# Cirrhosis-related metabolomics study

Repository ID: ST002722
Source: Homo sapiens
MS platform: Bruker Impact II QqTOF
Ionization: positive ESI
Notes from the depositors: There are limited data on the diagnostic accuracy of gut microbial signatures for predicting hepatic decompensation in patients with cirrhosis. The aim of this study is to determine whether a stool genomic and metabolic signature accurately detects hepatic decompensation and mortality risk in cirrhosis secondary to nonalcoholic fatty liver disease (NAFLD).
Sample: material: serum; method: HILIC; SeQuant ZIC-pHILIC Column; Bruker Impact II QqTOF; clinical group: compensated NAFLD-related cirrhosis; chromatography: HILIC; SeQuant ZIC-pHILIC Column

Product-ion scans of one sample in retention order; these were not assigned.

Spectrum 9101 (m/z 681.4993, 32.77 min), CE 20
strong (>30%): 663.454 664.455
medium (5-30%): 607.388 608.395 665.458

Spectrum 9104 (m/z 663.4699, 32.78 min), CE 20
strong (>30%): 663.456

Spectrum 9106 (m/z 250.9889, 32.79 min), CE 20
strong (>30%): 196.966 223.976 241.987 250.988

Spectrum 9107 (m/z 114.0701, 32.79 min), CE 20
strong (>30%): 70.064 114.067

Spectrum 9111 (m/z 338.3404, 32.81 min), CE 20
strong (>30%): 90.055 338.344

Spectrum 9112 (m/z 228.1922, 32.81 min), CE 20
strong (>30%): 67.054 81.069 95.085 109.101

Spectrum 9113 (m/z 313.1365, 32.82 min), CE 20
strong (>30%): 91.054 149.024
medium (5-30%): 95.086 311.201

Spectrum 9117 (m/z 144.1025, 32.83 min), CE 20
strong (>30%): 121.967

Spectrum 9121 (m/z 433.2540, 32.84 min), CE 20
strong (>30%): 119.086 415.211
medium (5-30%): 69.033 135.081 281.137 416.213

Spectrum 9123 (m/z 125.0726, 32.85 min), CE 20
strong (>30%): 125.071

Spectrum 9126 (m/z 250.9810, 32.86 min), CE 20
strong (>30%): 196.965 223.977 241.986

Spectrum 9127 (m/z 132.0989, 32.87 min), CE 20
strong (>30%): 86.096

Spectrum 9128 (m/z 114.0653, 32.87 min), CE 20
strong (>30%): 70.065 114.067

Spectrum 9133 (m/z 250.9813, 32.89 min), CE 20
strong (>30%): 196.966 223.977 241.987

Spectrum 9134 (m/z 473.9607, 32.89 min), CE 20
strong (>30%): 464.959 473.955

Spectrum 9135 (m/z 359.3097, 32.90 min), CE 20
strong (>30%): 163.077

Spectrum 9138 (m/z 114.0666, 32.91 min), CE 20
strong (>30%): 70.065 114.066

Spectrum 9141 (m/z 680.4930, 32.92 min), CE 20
strong (>30%): 663.454 664.457
medium (5-30%): 607.391 608.392 665.460

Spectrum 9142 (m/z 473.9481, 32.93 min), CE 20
strong (>30%): 464.955 473.955

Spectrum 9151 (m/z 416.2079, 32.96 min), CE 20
strong (>30%): 119.086
medium (5-30%): 135.080

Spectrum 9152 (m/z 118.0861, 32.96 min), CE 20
strong (>30%): 72.081

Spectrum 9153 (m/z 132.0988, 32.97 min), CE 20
strong (>30%): 86.096

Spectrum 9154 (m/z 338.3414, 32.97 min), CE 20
strong (>30%): 90.054 338.341

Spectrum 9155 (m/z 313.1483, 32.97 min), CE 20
strong (>30%): 91.054
medium (5-30%): 149.025

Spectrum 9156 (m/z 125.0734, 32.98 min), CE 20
strong (>30%): 84.044 125.071

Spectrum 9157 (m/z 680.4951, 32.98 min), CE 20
strong (>30%): 663.452 664.457
medium (5-30%): 607.390 608.393 665.464

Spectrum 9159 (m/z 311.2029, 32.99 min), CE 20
strong (>30%): 91.054 149.023 311.200

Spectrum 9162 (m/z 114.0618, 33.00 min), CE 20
strong (>30%): 70.065

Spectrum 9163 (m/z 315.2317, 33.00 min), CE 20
strong (>30%): 91.054 149.023 315.231

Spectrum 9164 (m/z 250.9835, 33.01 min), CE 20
strong (>30%): 196.966 223.977 241.987

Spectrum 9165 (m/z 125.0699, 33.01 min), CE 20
strong (>30%): 125.071

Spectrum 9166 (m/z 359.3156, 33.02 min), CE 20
strong (>30%): 163.075

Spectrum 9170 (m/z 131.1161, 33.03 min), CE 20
strong (>30%): 86.096
medium (5-30%): 131.119

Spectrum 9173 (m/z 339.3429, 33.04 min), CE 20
strong (>30%): 90.055

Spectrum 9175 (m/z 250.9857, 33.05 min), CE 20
strong (>30%): 196.966 223.976 241.986 250.988

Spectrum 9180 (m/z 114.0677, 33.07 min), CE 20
strong (>30%): 70.065 114.066

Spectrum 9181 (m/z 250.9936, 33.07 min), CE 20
strong (>30%): 196.965 223.976 241.986

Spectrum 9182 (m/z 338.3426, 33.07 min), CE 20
strong (>30%): 90.054 338.343

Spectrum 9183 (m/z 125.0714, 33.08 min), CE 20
strong (>30%): 125.071

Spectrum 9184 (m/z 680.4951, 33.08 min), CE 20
strong (>30%): 663.455 664.462
medium (5-30%): 607.390 608.395 665.458
